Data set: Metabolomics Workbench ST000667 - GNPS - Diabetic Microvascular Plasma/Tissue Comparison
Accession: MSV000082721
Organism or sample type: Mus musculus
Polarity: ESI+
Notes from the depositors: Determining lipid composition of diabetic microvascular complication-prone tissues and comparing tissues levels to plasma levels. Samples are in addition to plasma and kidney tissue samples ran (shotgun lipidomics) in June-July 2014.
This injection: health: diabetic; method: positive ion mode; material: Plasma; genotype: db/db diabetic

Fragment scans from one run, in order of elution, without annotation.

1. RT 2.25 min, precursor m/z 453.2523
strong (>30%): 319.195 453.253
medium (5-30%): 259.065 337.202 393.234
weak (<5%): 375.209

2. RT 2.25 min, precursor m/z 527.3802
strong (>30%): 184.072 527.378
medium (5-30%): 185.077 186.078
weak (<5%): 59.065 125.001 187.074 509.345 509.363 509.383

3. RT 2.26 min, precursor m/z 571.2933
strong (>30%): 217.019 377.266 571.295
medium (5-30%): 314.986 453.180 511.210 513.262

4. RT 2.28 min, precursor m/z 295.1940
strong (>30%): 295.194
medium (5-30%): 116.968 195.034 237.082
weak (<5%): 56.967 71.953 110.978 151.902 152.988 158.049 211.119 225.117 277.253

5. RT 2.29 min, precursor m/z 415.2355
strong (>30%): 295.194 313.206
medium (5-30%): 355.215

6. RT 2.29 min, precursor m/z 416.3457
strong (>30%): 296.198
medium (5-30%): 59.063 295.195 313.203 314.210 355.218 356.218 356.236 356.259 374.234 399.253
weak (<5%): 399.327

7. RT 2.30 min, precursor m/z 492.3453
strong (>30%): 492.342
medium (5-30%): 307.109 363.172 419.235 475.295
weak (<5%): 86.097 124.999 163.013 163.030 166.063 195.036 196.038 235.080 236.083 251.046 433.269 434.267

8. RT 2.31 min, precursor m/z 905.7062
strong (>30%): 649.470 845.623
medium (5-30%): 319.198 393.231 649.401

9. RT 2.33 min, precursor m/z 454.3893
strong (>30%): 454.391
medium (5-30%): 85.031 149.021 195.135 295.198 319.197 320.197 338.203 394.246 437.260
weak (<5%): 59.063 149.135 221.189 255.163 259.066 293.289 313.198 325.247 353.244 379.324 391.373 394.230 395.307 401.320 419.342 419.362 419.380 437.319 437.343 437.362 437.388

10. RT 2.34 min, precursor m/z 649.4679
strong (>30%): 319.196 649.465
medium (5-30%): 253.090 393.144 393.226 393.241 589.239 589.388
weak (<5%): 59.061 195.035 336.119 337.197 379.274 393.045 455.346 596.330 647.414

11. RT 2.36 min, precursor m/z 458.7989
strong (>30%): 441.368 458.801
medium (5-30%): 60.070 121.108 184.076 240.102 319.191 405.366 423.361 423.384 428.767 441.415
weak (<5%): 210.977 296.199 305.282 323.211

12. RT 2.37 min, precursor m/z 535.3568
strong (>30%): 487.278 524.370 535.358
medium (5-30%): 104.108 184.073 341.310 506.357
